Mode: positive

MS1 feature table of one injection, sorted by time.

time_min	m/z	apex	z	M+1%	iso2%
17.11	654.594	2.0e2	-	-	-
17.11	470.471	1.6e2	-	-	-
17.11	527.434	1.6e2	-	-	-
17.11	357.268	1.5e2	-	-	-
17.11	383.339	1.3e2	-	-	-
17.11	541.440	1.3e2	-	-	-
17.11	652.563	1.2e2	-	-	-
17.11	442.434	9.5e1	-	-	-
17.11	398.375	7.7e1	-	-	-
17.11	755.634	6.7e1	-	-	-
17.11	752.678	6.6e1	-	-	-
17.11	149.030	6.1e1	-	-	-
17.11	1050.916	5.7e1	-	-	-
17.12	515.435	1.9e2	-	-	-
17.12	613.532	1.7e2	-	-	-
17.12	641.557	1.5e2	-	-	-
17.12	704.698	1.4e2	-	-	-
17.12	415.308	1.3e2	-	-	-
17.12	639.667	1.0e2	-	-	-
17.12	745.580	6.9e1	-	-	-
17.12	708.723	6.4e1	-	-	-
17.12	693.701	6.2e1	-	-	-
17.12	459.362	2.0e2	-	-	-
17.12	585.508	1.8e2	-	-	-
17.12	601.546	1.7e2	-	-	-
17.12	657.579	1.7e2	-	-	-
17.12	453.414	1.7e2	-	-	-
17.12	638.538	1.4e2	-	-	-
17.12	612.639	9.8e1	-	-	-
17.12	581.468	8.6e1	-	-	-
17.12	744.583	8.5e1	-	-	-
17.12	790.610	8.3e1	-	-	-
17.12	737.609	8.3e1	-	-	-
17.13	688.672	1.8e2	1	49	-
17.13	589.552	1.8e2	-	-	-
17.13	554.451	1.5e2	-	-	-
17.13	420.355	1.4e2	-	-	-
17.13	659.630	1.3e2	-	-	-
17.13	418.339	9.3e1	-	-	-
17.13	377.303	6.9e1	-	-	-
17.13	758.620	6.7e1	-	-	-
17.14	686.652	1.9e2	-	-	-
17.14	611.629	1.5e2	-	-	-
17.14	611.515	1.1e2	-	-	-
17.14	528.548	9.7e1	-	-	-
17.14	784.626	9.4e1	-	-	-
17.14	623.520	8.8e1	-	-	-
17.14	368.325	8.0e1	-	-	-
17.14	416.323	6.4e1	-	-	-
17.14	485.498	6.1e1	-	-	-
17.15	651.658	1.5e2	-	-	-
17.15	555.457	1.3e2	-	-	-
17.15	486.406	1.3e2	-	-	-
17.15	456.452	1.3e2	-	-	-
17.15	616.469	1.1e2	-	-	-
17.15	771.594	1.1e2	-	-	-
17.15	725.638	8.2e1	-	-	-
17.15	533.366	7.1e1	-	-	-
17.15	486.506	6.5e1	-	-	-
17.15	1038.897	5.6e1	-	-	-
17.16	652.670	2.0e2	-	-	-
17.16	500.425	1.5e2	-	-	-
17.16	659.503	8.6e1	-	-	-
17.16	742.707	8.2e1	-	-	-
17.17	405.325	1.6e2	-	-	-
17.17	397.349	1.1e2	-	-	-
17.17	718.718	9.9e1	-	-	-
17.17	384.360	9.2e1	-	-	-
17.17	484.487	1.8e2	-	-	-
17.17	661.640	1.6e2	-	-	-
17.17	420.350	1.6e2	-	-	-
17.17	456.448	1.3e2	-	-	-
17.17	689.555	1.0e2	-	-	-
17.17	730.713	8.3e1	-	-	-
17.17	703.694	8.1e1	-	-	-
17.17	741.636	8.1e1	-	-	-
17.17	444.353	7.5e1	-	-	-
17.17	678.557	7.1e1	-	-	-
17.17	404.322	6.2e1	-	-	-
17.18	583.607	1.6e2	-	-	-
17.18	724.649	1.2e2	-	-	-
17.18	710.651	1.2e2	-	-	-
17.18	711.629	9.1e1	-	-	-
17.18	444.361	8.9e1	-	-	-
17.18	500.528	8.0e1	-	-	-
17.18	1070.950	5.7e1	-	-	-
17.18	370.344	5.2e1	-	-	-
17.19	708.520	1.8e2	-	-	-
17.19	645.613	1.7e2	-	-	-
17.19	747.551	1.5e2	-	-	-
17.19	669.607	1.3e2	-	-	-
17.19	716.704	1.1e2	-	-	-
17.19	584.619	1.1e2	-	-	-
17.19	499.507	1.0e2	-	-	-
17.19	403.306	9.9e1	-	-	-
17.19	685.441	9.7e1	-	-	-
17.19	703.683	8.2e1	-	-	-
17.19	404.329	7.8e1	-	-	-
17.19	414.410	6.2e1	-	-	-
17.20	583.488	1.4e2	-	-	-
17.20	434.373	1.4e2	-	-	-
17.20	570.591	1.3e2	-	-	-
17.20	384.354	1.0e2	-	-	-
17.20	661.516	8.7e1	-	-	-
17.20	772.613	7.5e1	-	-	-
17.20	920.711	6.0e1	-	-	-
17.20	693.710	5.7e1	-	-	-
17.20	467.339	5.0e1	-	-	-
17.21	714.686	9.9e1	-	-	-
17.21	354.302	8.3e1	-	-	-
17.21	749.555	7.7e1	-	-	-
17.21	705.709	7.0e1	-	-	-
17.21	352.306	5.9e1	-	-	-
17.22	682.616	1.6e2	-	-	-
17.22	423.361	1.5e2	-	-	-
17.22	700.664	1.5e2	-	-	-
17.22	663.651	1.5e2	-	-	-
17.22	468.377	1.2e2	-	-	-
17.22	406.342	1.1e2	-	-	-
17.22	689.674	1.0e2	-	-	-
17.22	711.640	9.6e1	-	-	-
17.22	542.565	9.2e1	-	-	-
17.22	789.614	7.6e1	-	-	-
17.22	695.618	7.1e1	-	-	-
17.22	470.376	6.1e1	-	-	-
17.23	652.672	1.9e2	-	-	-
17.23	671.588	1.7e2	-	-	-
17.23	740.659	1.3e2	-	-	-
17.23	746.571	1.1e2	-	-	-
17.23	700.551	8.3e1	-	-	-
17.23	616.456	7.9e1	-	-	-
17.23	667.688	7.8e1	-	-	-
17.23	730.717	7.7e1	-	-	-
17.23	725.652	7.6e1	-	-	-
17.23	790.622	7.5e1	-	-	-
17.23	732.723	7.2e1	-	-	-
17.23	716.555	7.1e1	-	-	-
17.23	527.428	1.5e2	-	-	-
17.23	691.684	1.1e2	-	-	-
17.23	273.172	8.6e1	-	-	-
17.23	403.312	8.4e1	-	-	-
17.24	489.415	2.0e2	-	-	-
17.24	488.419	2.0e2	-	-	-
17.24	647.625	1.9e2	-	-	-
17.24	425.383	1.6e2	-	-	-
17.24	469.450	1.5e2	-	-	-
17.24	665.665	1.4e2	-	-	-
17.25	686.643	1.9e2	-	-	-
17.25	487.393	1.9e2	-	-	-
17.25	501.416	1.7e2	-	-	-
17.25	512.417	1.7e2	-	-	-
17.25	583.600	1.7e2	-	-	-
17.25	726.653	1.4e2	-	-	-
17.25	716.698	1.2e2	-	-	-
17.25	568.460	1.1e2	-	-	-
17.25	371.314	1.0e2	-	-	-
17.25	499.512	9.1e1	-	-	-
17.25	714.569	7.8e1	-	-	-
17.25	982.851	5.2e1	-	-	-
17.26	688.671	2.0e2	-	-	-
17.26	666.679	1.7e2	-	-	-
17.26	585.513	1.7e2	-	-	-
17.26	702.684	1.5e2	-	-	-
17.26	426.406	1.4e2	-	-	-
17.26	675.654	1.4e2	-	-	-
17.26	411.371	1.1e2	-	-	-
17.26	730.708	9.5e1	-	-	-
17.26	964.795	7.1e1	-	-	-
17.27	408.360	1.7e2	-	-	-
17.27	541.448	1.5e2	-	-	-
17.27	584.606	1.1e2	-	-	-
17.27	639.659	1.1e2	-	-	-
17.27	442.434	1.1e2	-	-	-
17.27	581.466	1.0e2	-	-	-
17.27	612.643	9.8e1	-	-	-
17.27	533.373	8.6e1	-	-	-
17.27	728.701	8.2e1	-	-	-
17.27	705.547	8.1e1	-	-	-
17.27	485.490	7.3e1	-	-	-
17.27	427.306	5.3e1	-	-	-
17.28	643.575	1.8e2	-	-	-
17.28	617.581	1.8e2	-	-	-
17.28	661.640	1.7e2	-	-	-
17.28	470.467	1.7e2	-	-	-
17.28	655.576	1.5e2	-	-	-
17.28	527.537	1.3e2	-	-	-
17.28	472.392	1.3e2	-	-	-
17.28	687.641	1.2e2	-	-	-
17.28	380.327	1.1e2	-	-	-
17.28	412.396	1.0e2	-	-	-
17.28	680.596	9.7e1	-	-	-
17.28	698.217	9.6e1	-	-	-
17.28	645.518	9.4e1	-	-	-
17.28	706.713	8.3e1	-	-	-
17.28	369.324	6.9e1	-	-	-
17.28	585.499	2.0e2	-	-	-
17.28	637.640	2.0e2	-	-	-
17.28	626.556	1.9e2	-	-	-
17.28	395.341	1.7e2	-	-	-
17.28	514.439	1.6e2	-	-	-
17.28	569.468	1.4e2	-	-	-
17.28	710.632	1.4e2	-	-	-
17.28	394.344	1.3e2	-	-	-
17.28	610.521	1.3e2	-	-	-
17.28	673.642	1.2e2	-	-	-
17.28	500.414	1.1e2	-	-	-
17.28	625.527	9.6e1	-	-	-
17.28	699.223	8.5e1	-	-	-
17.28	704.549	8.0e1	-	-	-
17.28	416.327	7.3e1	-	-	-
17.28	414.406	7.1e1	-	-	-
17.28	671.536	6.6e1	-	-	-
17.29	469.439	1.9e2	-	-	-
17.29	645.605	1.8e2	-	-	-
17.29	686.656	1.6e2	-	-	-
17.29	417.322	1.4e2	-	-	-
17.29	746.581	9.6e1	-	-	-
17.29	742.608	6.7e1	-	-	-
17.29	404.321	5.5e1	-	-	-
17.30	473.381	1.9e2	-	-	-
17.30	498.399	1.5e2	-	-	-
17.30	382.346	8.7e1	-	-	-
17.30	444.359	8.3e1	-	-	-
17.30	217.113	7.3e1	-	-	-
17.30	703.691	7.1e1	-	-	-
17.30	370.342	5.2e1	-	-	-
17.31	651.663	1.6e2	-	-	-
17.31	442.442	1.1e2	-	-	-
17.31	689.539	8.7e1	-	-	-
17.31	402.303	8.4e1	-	-	-
17.31	400.390	6.1e1	-	-	-
17.32	699.601	1.5e2	-	-	-
17.32	692.694	1.4e2	-	-	-
17.32	688.536	1.1e2	-	-	-
17.32	379.307	1.1e2	-	-	-
17.32	432.361	9.1e1	-	-	-
17.33	678.676	2.0e2	-	-	-
17.33	703.549	1.2e2	-	-	-
17.33	638.554	1.2e2	-	-	-
17.33	934.692	1.1e2	-	-	-
17.33	539.423	8.7e1	-	-	-
17.34	599.515	1.8e2	-	-	-
17.34	483.463	1.7e2	-	-	-
17.34	770.589	1.7e2	1	67	-
17.34	643.562	1.7e2	-	-	-
17.34	688.552	1.4e2	-	-	-
17.34	700.679	1.2e2	-	-	-
17.34	428.421	9.5e1	-	-	-
17.34	791.588	6.6e1	-	-	-
17.34	702.545	1.6e2	-	-	-
17.34	904.695	1.4e2	-	-	-
17.34	775.544	1.2e2	1	72	-
17.34	392.314	9.8e1	-	-	-
17.34	738.650	9.8e1	-	-	-
17.34	470.375	8.4e1	-	-	-
17.34	701.673	8.2e1	-	-	-
17.34	403.306	7.6e1	-	-	-
17.34	703.697	7.1e1	-	-	-
17.34	377.308	6.4e1	-	-	-
17.34	471.477	5.9e1	-	-	-
17.34	404.327	5.5e1	-	-	-
17.35	453.420	1.8e2	-	-	-
17.35	527.438	1.6e2	-	-	-
17.35	697.606	1.1e2	-	-	-
17.35	525.416	9.7e1	-	-	-
17.35	468.376	9.6e1	-	-	-
17.35	695.573	9.3e1	-	-	-
17.35	694.510	7.5e1	-	-	-
17.35	413.388	7.3e1	-	-	-
17.35	920.714	7.0e1	-	-	-
17.36	489.408	1.9e2	-	-	-
17.36	702.554	1.6e2	-	-	-
17.36	420.355	1.6e2	-	-	-
17.36	641.562	1.5e2	-	-	-
17.36	683.593	1.3e2	-	-	-
17.36	724.653	1.1e2	-	-	-
17.36	371.333	9.2e1	-	-	-
17.36	705.538	7.6e1	-	-	-
17.36	716.567	7.5e1	-	-	-
17.36	752.691	5.7e1	-	-	-
17.37	498.405	1.9e2	-	-	-
17.37	447.374	1.8e2	-	-	-
17.37	860.668	1.6e2	1	60	-
17.37	471.368	1.3e2	-	-	-
17.37	718.715	1.1e2	-	-	-
17.37	679.692	9.7e1	-	-	-
17.37	934.677	9.7e1	-	-	-
17.37	717.566	9.6e1	-	-	-
17.37	273.174	8.9e1	-	-	-
17.37	678.569	7.6e1	-	-	-
17.38	391.296	1.7e2	-	-	-
17.38	398.374	1.1e2	-	-	-
17.38	528.549	9.5e1	-	-	-
17.38	747.582	9.5e1	-	-	-
17.38	500.519	8.7e1	-	-	-
17.38	497.389	8.5e1	-	-	-
17.38	313.241	5.9e1	-	-	-
17.39	613.540	1.6e2	-	-	-
17.39	583.491	1.3e2	-	-	-
17.39	540.454	1.3e2	-	-	-
17.39	710.631	1.3e2	-	-	-
17.39	527.544	1.3e2	-	-	-
17.39	458.378	9.6e1	-	-	-
17.39	514.538	8.9e1	-	-	-
17.39	745.597	7.5e1	-	-	-
17.39	816.637	2.0e2	1	65	-
17.39	678.687	2.0e2	-	-	-
17.39	688.665	2.0e2	-	-	-
17.39	497.485	1.9e2	-	-	-
17.39	652.673	1.8e2	-	-	-
17.39	434.379	1.4e2	-	-	-
17.39	821.605	1.2e2	-	-	-
17.39	709.606	1.0e2	-	-	-
17.39	663.476	9.1e1	-	-	-
17.39	716.554	6.6e1	-	-	-
17.39	837.569	6.5e1	-	-	-
17.40	613.546	1.5e2	-	-	-
17.40	569.476	1.4e2	-	-	-
17.40	639.522	1.1e2	-	-	-
17.40	368.318	8.6e1	-	-	-
17.40	489.345	8.5e1	-	-	-
17.40	717.697	6.8e1	-	-	-
17.40	681.704	6.0e1	-	-	-
17.41	436.393	1.8e2	-	-	-
17.41	671.595	1.5e2	-	-	-
17.41	918.705	1.2e2	-	-	-
17.41	442.347	6.6e1	-	-	-
17.41	822.622	6.5e1	-	-	-
17.42	597.617	1.7e2	-	-	-
17.42	484.496	1.5e2	-	-	-
17.42	669.574	1.1e2	-	-	-
17.42	653.673	1.1e2	-	-	-
17.42	612.650	1.0e2	-	-	-
17.42	716.705	1.0e2	-	-	-
17.42	666.579	1.0e2	-	-	-
17.43	678.682	2.0e2	-	-	-
17.43	407.339	1.9e2	-	-	-
17.43	599.521	1.6e2	-	-	-
17.43	442.436	1.1e2	-	-	-
17.43	742.608	9.9e1	-	-	-
17.44	543.460	1.9e2	-	-	-
17.44	514.441	1.6e2	-	-	-
17.44	733.561	1.5e2	-	-	-
17.44	680.707	1.1e2	-	-	-
17.44	653.552	9.8e1	-	-	-
17.44	905.723	9.1e1	1	83	-
17.44	720.725	7.0e1	-	-	-
17.44	1052.933	5.3e1	-	-	-
17.45	585.509	1.9e2	-	-	-
17.45	603.565	1.8e2	-	-	-
17.45	541.558	1.3e2	-	-	-
17.45	584.618	1.2e2	-	-	-
17.45	431.339	1.2e2	-	-	-
17.45	542.565	9.8e1	-	-	-
17.45	732.568	7.8e1	-	-	-
17.45	500.525	7.2e1	-	-	-
17.45	486.505	6.7e1	-	-	-
17.45	626.564	1.9e2	-	-	-
17.45	610.521	1.6e2	-	-	-
17.45	397.351	1.5e2	-	-	-
17.45	689.528	1.5e2	-	-	-
17.45	625.649	1.4e2	-	-	-
17.45	556.579	1.1e2	-	-	-
17.45	705.531	8.6e1	-	-	-
17.45	384.356	8.6e1	-	-	-
17.45	773.606	8.2e1	-	-	-
17.45	414.404	7.7e1	-	-	-
17.46	497.488	1.8e2	-	-	-
17.46	663.658	1.6e2	-	-	-
17.46	714.677	1.3e2	-	-	-
17.46	675.662	1.3e2	-	-	-
17.46	652.563	1.1e2	-	-	-
17.46	499.510	8.9e1	-	-	-
17.46	457.356	8.6e1	-	-	-
17.46	659.522	7.8e1	-	-	-
17.46	660.492	5.9e1	-	-	-
17.47	440.423	1.7e2	-	-	-
17.47	511.399	8.5e1	-	-	-
17.47	392.314	7.8e1	-	-	-
17.47	723.632	7.7e1	-	-	-
17.47	694.720	7.6e1	-	-	-
17.47	719.550	7.2e1	-	-	-
17.48	474.404	1.8e2	-	-	-
17.48	659.624	1.4e2	-	-	-
17.48	541.443	1.3e2	-	-	-
17.48	669.596	1.3e2	-	-	-
17.48	711.630	1.1e2	-	-	-
17.48	754.668	1.1e2	-	-	-
17.48	681.564	8.7e1	-	-	-
17.48	354.295	8.2e1	-	-	-
17.48	725.652	6.5e1	-	-	-
17.48	1026.894	5.9e1	-	-	-
17.49	658.520	1.5e2	-	-	-
17.49	569.582	1.4e2	-	-	-
17.49	655.579	1.4e2	-	-	-
17.49	597.621	1.3e2	-	-	-
17.49	471.378	1.0e2	-	-	-
17.49	718.718	8.5e1	-	-	-
17.49	732.557	6.8e1	-	-	-
17.49	949.720	5.5e1	-	-	-
